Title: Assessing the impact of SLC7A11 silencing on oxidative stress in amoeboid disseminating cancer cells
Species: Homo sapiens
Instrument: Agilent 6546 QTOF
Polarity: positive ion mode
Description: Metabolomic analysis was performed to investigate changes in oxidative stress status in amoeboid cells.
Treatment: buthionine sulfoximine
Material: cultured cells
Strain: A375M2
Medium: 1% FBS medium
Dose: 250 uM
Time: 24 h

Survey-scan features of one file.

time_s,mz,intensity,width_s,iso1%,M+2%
767,1149.720,1.2e4,7,-,-
767,475.248,1.0e4,4,-,-
767,1293.796,8.4e3,19,-,-
767,1037.238,6.9e3,26,-,-
767,1138.712,6.4e3,8,-,-
767,1037.043,6.3e3,17,-,-
767,1460.341,6.2e3,7,-,-
767,940.857,6.0e3,11,-,-
767,1054.835,5.6e3,6,-,-
767,1315.536,5.1e3,11,-,-
768,1149.707,1.0e4,22,-,-
768,1293.672,9.7e3,23,-,-
768,1304.525,7.3e3,13,62,-
768,1293.312,6.8e3,15,-,-
768,343.123,6.6e3,4,-,-
768,1294.042,5.3e3,8,-,-
769,1278.302,1.1e4,18,-,-
769,1034.946,1.0e4,27,64,-
769,1035.140,9.4e3,13,-,-
769,929.670,7.2e3,26,-,-
769,1034.741,5.7e3,19,-,-
769,1459.917,5.5e3,7,-,-
770,1277.930,1.1e4,9,-,-
770,1315.297,5.1e3,12,98,-
770,1152.500,5.1e3,8,-,-
771,443.186,1.3e4,4,-,-
771,1277.679,7.8e3,12,101,-
771,1037.146,5.3e3,14,-,-
772,519.273,7.6e3,4,-,-
772,1293.927,5.9e3,20,-,-
772,1149.610,5.3e3,18,113,-
773,117.930,5.5e3,17,-,-
773,1024.644,5.4e3,12,-,-
774,1136.274,8.5e3,10,-,-
774,1293.160,7.5e3,18,-,-
774,1138.603,6.7e3,19,-,-
774,1293.405,5.3e3,18,-,-
774,1296.176,5.0e3,18,-,-
775,214.926,9.6e3,6,-,-
775,396.895,6.3e3,9,-,-
775,1293.176,6.0e3,14,-,-
775,1296.300,5.0e3,21,-,-
776,328.160,9.5e3,4,-,-
776,306.178,9.2e3,5,-,-
776,257.124,6.6e3,4,-,-
778,296.158,7.3e3,4,-,-
778,283.113,6.7e3,6,-,-
779,385.143,2.4e4,5,-,-
779,1035.145,5.2e3,21,-,-
779,1150.173,5.1e3,11,-,-
780,1136.039,7.1e3,11,-,-
783,581.168,1.4e4,7,36,-
783,349.181,6.7e3,11,-,-
783,1293.678,6.5e3,20,-,-
783,1150.160,5.6e3,19,-,-
783,1222.618,5.0e3,8,-,-
784,277.102,1.3e4,5,-,-
784,1149.941,8.0e3,19,-,-
784,1152.267,6.0e3,27,-,-
784,1222.475,5.5e3,6,-,-
784,1022.736,5.2e3,25,-,-
785,1069.793,6.1e3,7,-,-
785,1222.046,5.3e3,9,-,-
786,362.238,1.6e4,6,-,-
786,340.256,1.0e4,4,-,-
786,610.808,5.8e3,7,-,-
786,626.767,5.1e3,54,-,-
788,283.112,6.2e3,4,-,-
790,396.891,5.5e3,32,-,-
791,347.227,3.1e4,6,24,-
791,126.127,7.1e3,102,-,-
792,1277.809,5.6e3,9,-,-
793,1136.049,5.5e3,23,-,-
793,588.821,5.3e3,62,-,-
794,147.079,1.1e4,4,-,-
798,346.256,8.3e3,5,-,-
798,1278.047,5.4e3,50,-,-
799,313.196,9.7e3,5,-,-
800,413.174,9.6e3,10,-,-
800,196.915,6.2e3,10,-,-
801,389.248,2.8e4,13,25,-
802,471.303,7.5e3,4,-,-
803,353.348,6.0e3,21,-,-
804,118.946,5.1e3,8,-,-
804,1150.042,5.1e3,14,-,-
805,372.150,5.9e3,7,-,-
806,257.256,1.3e4,5,-,-
808,221.188,8.1e3,9,-,-
808,331.213,5.9e3,5,-,-
808,396.894,5.0e3,62,-,-
810,338.154,1.2e4,5,-,-
811,273.251,1.1e4,5,-,-
811,212.199,1.1e4,7,-,-
813,290.115,8.7e3,5,26,-
813,289.119,5.7e3,6,-,-
814,272.105,6.4e3,5,-,-
816,306.178,1.3e4,5,-,-
816,315.175,1.2e4,10,-,-
816,190.084,1.1e4,5,-,-
816,344.134,8.7e3,6,-,-
816,196.916,6.5e3,25,-,-
820,176.069,2.2e4,5,-,-
820,114.036,8.2e3,3,-,-
820,335.102,7.6e3,7,-,-
820,379.066,6.2e3,4,-,-
821,160.041,2.8e4,5,-,-
821,471.302,1.0e4,4,-,-
821,198.050,5.1e3,5,-,-
822,507.148,1.8e4,5,33,-
823,251.100,6.5e3,4,-,-
823,117.930,5.6e3,40,-,-
824,446.215,1.7e4,5,38,-
826,320.158,9.4e3,5,-,-
826,418.878,5.4e3,14,-,-
827,398.129,3.0e4,6,20,-
828,459.252,5.3e3,9,-,-
829,239.965,6.8e3,162,-,-
830,311.266,7.9e3,6,-,-
832,503.277,5.6e3,10,-,-
834,172.204,3.3e4,5,-,-
834,197.126,1.0e4,6,-,-
834,547.304,5.3e3,9,-,-
835,654.765,5.4e3,139,-,-
836,266.170,2.9e4,5,15,-
836,450.807,7.1e3,190,-,-
836,427.276,6.6e3,4,-,-
836,198.183,5.4e3,8,-,-
836,226.178,5.4e3,4,-,-
837,322.189,5.4e3,5,-,-
838,478.805,5.4e3,207,-,-
839,282.891,6.4e3,141,-,-
842,471.216,3.0e4,13,27,-
843,471.180,1.2e4,6,-,-
844,462.838,5.6e3,83,-,-
846,196.915,5.7e3,11,-,-
847,420.207,9.2e3,6,-,-
847,1208.589,6.0e3,8,-,-
848,456.824,9.0e3,220,-,-
848,632.785,5.1e3,96,-,-
849,311.101,2.0e4,5,-,-
850,218.888,7.7e3,186,-,-
852,263.123,1.1e4,5,-,-
854,126.935,5.6e3,90,-,-
856,462.840,5.6e3,63,-,-
856,320.850,5.0e3,183,-,-
859,447.289,2.4e4,15,25,-
860,202.215,9.7e3,5,-,-
860,326.867,6.7e3,255,-,-
860,341.153,6.1e3,7,-,-
862,214.926,9.9e3,25,-,-
864,235.203,5.0e3,13,-,-
865,632.791,5.2e3,6,-,-
866,536.279,1.7e4,5,41,-
866,304.298,1.4e4,13,35,-
866,514.297,7.2e3,4,-,-
866,196.916,5.4e3,14,-,-
867,496.336,7.3e3,49,36,-
869,589.449,1.6e4,5,50,-
869,360.272,9.1e3,5,-,-
870,611.431,5.5e3,4,-,-
873,235.129,7.7e3,11,-,-
875,643.267,1.8e4,5,42,-
875,332.597,1.0e4,5,-,-
875,710.194,7.8e3,5,62,-
875,840.149,7.3e3,5,-,-
875,481.168,6.3e3,5,-,-
875,716.211,5.3e3,5,-,-
876,664.196,9.1e3,6,43,-
876,694.215,5.1e3,4,-,-
877,336.176,7.9e3,5,-,-
878,304.885,9.1e3,213,-,-
878,281.097,5.1e3,8,-,-
879,279.129,1.3e4,5,16,-
879,455.185,1.1e4,6,29,-
880,197.127,1.7e4,5,-,-
881,299.108,8.2e3,7,-,-
881,196.915,5.9e3,8,-,-
882,539.150,1.0e4,5,-,-
882,501.193,5.1e3,5,-,-
883,368.324,2.0e4,5,-,-
883,214.927,7.3e3,10,-,-
883,610.802,5.5e3,60,-,-
886,373.216,7.1e3,12,-,-
886,491.127,6.5e3,5,-,-
886,213.144,5.2e3,6,-,-
889,212.116,1.3e4,6,-,-
889,329.350,7.1e3,7,-,-
891,366.140,2.5e4,6,16,-
891,147.079,1.6e4,5,-,-
891,119.085,8.9e3,4,-,-
892,550.428,1.1e4,9,53,-
892,191.105,8.9e3,5,-,-
892,172.168,5.3e3,4,-,-
893,390.270,6.6e3,5,-,-
894,469.180,9.3e3,6,-,-
897,110.008,6.7e3,77,-,-
898,211.143,2.4e4,6,16,-
898,271.272,2.1e4,7,26,-
898,271.163,8.0e3,6,-,-
899,453.207,8.0e3,5,-,-
900,274.272,3.0e4,5,21,-
901,567.276,6.1e3,6,37,-
902,285.288,2.1e4,7,25,-
902,323.265,6.3e3,5,-,-
903,296.329,5.8e3,12,-,-
904,320.329,1.1e4,8,31,-
904,377.347,1.1e4,7,37,-
904,338.353,1.0e4,10,-,-
904,218.153,7.7e3,5,-,-
904,435.208,5.1e3,5,-,-
905,539.150,2.5e4,6,27,-
905,230.246,1.5e4,6,24,-
905,240.134,8.1e3,6,-,-
905,423.367,7.0e3,5,-,-
905,440.858,6.8e3,264,-,-
905,255.112,6.2e3,8,-,-
905,337.356,5.8e3,6,-,-
905,501.195,5.8e3,5,-,-
906,320.293,5.1e3,6,-,-
906,475.291,5.1e3,4,-,-
908,431.196,6.4e3,6,-,-
910,261.108,6.8e3,7,-,-
912,186.220,1.6e4,5,-,-
913,399.196,2.5e4,19,25,-
913,258.880,8.7e3,228,-,-
914,343.293,1.8e4,6,25,-
914,469.180,1.1e4,5,29,-
914,252.266,6.7e3,8,-,-
914,283.309,6.5e3,7,-,-
914,346.307,5.8e3,5,-,-
914,224.236,5.8e3,7,-,-
914,266.283,5.6e3,8,-,-
915,505.332,2.9e4,14,26,10
915,331.247,2.1e4,5,20,-
915,365.275,7.5e3,6,-,-
915,548.337,6.8e3,9,-,-
916,288.288,1.3e4,6,29,-
916,500.376,8.4e3,14,30,-
916,268.298,6.5e3,9,-,-
919,523.176,1.6e4,5,36,-
919,267.095,5.7e3,5,-,-
919,348.848,5.2e3,90,-,-
920,246.126,5.5e3,5,-,-
921,339.175,6.3e3,6,-,-
927,250.176,2.0e4,11,13,-
928,773.270,1.5e4,6,48,-
928,471.217,9.5e3,23,-,-
928,733.279,5.9e3,5,50,-
929,397.181,2.2e4,7,22,11
929,353.387,1.1e4,11,-,-
929,485.233,5.2e3,8,-,-
930,664.198,1.7e4,5,-,-
930,441.207,1.3e4,7,27,-
931,258.277,6.6e3,5,-,-
932,244.262,1.7e4,5,-,-
932,414.330,1.1e4,5,-,-
932,254.246,7.1e3,5,-,-
932,320.293,5.2e3,4,-,-
933,429.215,3.1e4,5,32,-
933,327.129,2.4e4,6,19,-
933,227.124,1.8e4,6,-,-
934,261.222,7.7e3,7,-,-
935,211.143,3.2e4,6,13,-
935,299.267,8.5e3,4,-,-
935,271.163,7.9e3,6,-,-
936,301.073,2.5e4,6,17,-
936,279.092,1.5e4,5,-,-
936,462.841,6.0e3,130,-,-
937,318.277,5.6e3,4,-,-
937,256.262,5.1e3,12,-,-
938,443.230,2.1e4,5,29,13
938,435.152,1.1e4,9,30,-
938,426.160,7.4e3,5,-,-
938,263.235,6.9e3,17,-,-
939,242.283,5.2e3,5,-,-
945,626.242,2.4e4,5,34,-
945,475.390,9.1e3,5,-,-
945,273.089,7.5e3,7,-,-
948,469.048,7.2e3,4,-,-
949,293.145,1.2e4,4,-,-
950,297.252,3.1e4,5,-,-
950,211.143,8.2e3,6,-,-
950,244.262,7.4e3,5,-,-
951,773.271,7.2e3,7,-,-
951,348.323,5.1e3,5,-,-
952,381.186,1.4e4,8,25,-
954,657.305,9.6e3,13,37,-
954,324.299,8.2e3,6,-,-
954,443.331,5.5e3,130,-,-
956,228.267,3.0e4,5,14,-
956,276.267,1.0e4,5,28,-
956,387.139,6.2e3,7,41,-
957,451.170,1.7e4,13,30,-
957,387.320,1.1e4,5,-,-
957,242.915,1.1e4,301,-,-
957,207.031,6.1e3,6,-,-
958,228.242,1.8e4,5,14,-
958,469.180,6.4e3,6,-,-
959,348.849,5.5e3,92,-,-
959,269.258,5.1e3,4,-,-
960,280.262,8.6e3,5,-,-
960,391.207,7.7e3,5,-,-
961,611.243,1.1e4,6,34,-
962,773.271,2.3e4,5,39,13
962,225.195,6.4e3,6,-,-
962,277.139,5.8e3,10,-,-
962,255.157,5.5e3,5,-,-
963,467.150,1.5e4,6,31,-
963,346.308,6.2e3,5,-,-
964,270.277,1.2e4,5,-,-
964,387.139,9.9e3,5,-,-
964,348.324,5.3e3,6,-,-
966,272.257,1.9e4,7,22,-
966,294.239,7.4e3,7,-,-
967,102.091,2.5e4,6,-,-
967,244.226,1.2e4,5,-,-
967,172.168,6.2e3,6,-,-
968,563.373,1.1e4,16,38,-
968,389.182,7.4e3,6,-,-
969,296.181,7.2e3,6,-,-
969,558.417,5.8e3,13,-,-
970,273.108,2.1e4,7,21,-
970,402.319,1.1e4,4,22,-
971,363.296,1.6e4,6,-,-
971,341.314,5.5e3,4,-,-
973,210.124,8.0e3,6,-,-
974,225.157,1.8e4,10,-,-
974,249.156,8.3e3,119,-,-
975,332.329,1.5e4,12,33,-
976,346.308,5.2e3,5,-,-
977,751.289,8.7e3,5,39,-
977,309.083,5.3e3,5,-,-
978,664.198,1.7e4,9,40,17
979,277.251,2.5e4,22,-,-
979,342.371,1.3e4,5,-,-
979,337.124,7.1e3,7,-,-
979,469.181,6.5e3,6,-,-
980,402.355,1.4e4,21,31,-
980,538.249,1.1e4,6,45,-
980,265.114,5.1e3,14,-,-
982,270.278,2.5e4,5,22,-
982,278.254,5.6e3,23,-,-
983,486.164,1.1e4,5,25,-
983,339.383,8.2e3,9,-,-
984,271.186,2.7e4,8,14,-
984,455.223,1.4e4,9,30,-
985,402.149,8.1e3,4,-,-
985,377.043,6.6e3,5,28,-
985,283.273,5.1e3,4,-,-
986,308.184,2.4e4,6,23,-
986,342.371,1.4e4,6,33,-
987,569.380,5.1e3,10,-,-
988,310.157,8.9e3,5,-,-
989,340.355,2.0e4,4,22,-
989,302.304,1.3e4,6,19,-
989,341.386,1.1e4,23,-,-
989,348.324,9.8e3,4,-,-
989,320.293,7.6e3,5,-,-
989,113.059,6.9e3,8,-,-
989,337.136,5.8e3,6,-,-
990,522.352,9.2e3,25,30,-
990,351.296,7.5e3,6,-,-
991,339.152,2.0e4,6,25,-
991,268.262,1.8e4,6,19,-
991,277.178,1.6e4,5,17,-
991,316.319,8.6e3,11,-,-
991,262.142,5.1e3,8,-,-
992,368.325,1.7e4,4,27,-
992,309.129,1.6e4,6,29,-
992,346.308,7.2e3,4,-,-
994,342.371,1.7e4,4,-,-
994,258.277,1.0e4,6,27,-
995,648.224,1.5e4,6,41,-
995,313.319,6.5e3,12,31,-
996,453.186,2.5e4,7,30,9
996,898.313,7.6e3,6,50,-
996,469.160,6.8e3,7,-,-
996,297.132,6.0e3,8,-,-
997,409.144,6.1e3,13,25,91
997,146.972,6.1e3,68,-,-
999,395.166,1.8e4,9,23,-
999,204.038,5.6e3,85,-,-
1000,340.355,1.9e4,6,-,-
1002,453.165,1.8e4,5,25,-
1002,316.320,1.0e4,5,-,-
1002,309.129,9.1e3,6,-,-
1002,419.237,8.4e3,5,26,-
1002,415.209,7.6e3,5,-,-
1003,418.302,2.0e4,5,29,-
1003,396.320,6.1e3,5,-,-
1004,105.953,1.7e4,309,-,-
1004,435.212,5.2e3,8,-,-
1004,229.140,5.1e3,23,-,-
1005,311.145,2.8e4,11,18,-
1005,489.300,9.4e3,11,40,-
1006,342.371,2.4e4,5,26,-
1006,769.300,1.8e4,9,45,20
1006,664.197,6.1e3,8,52,-
1006,229.143,5.3e3,7,-,-
1007,340.356,2.7e4,5,27,-
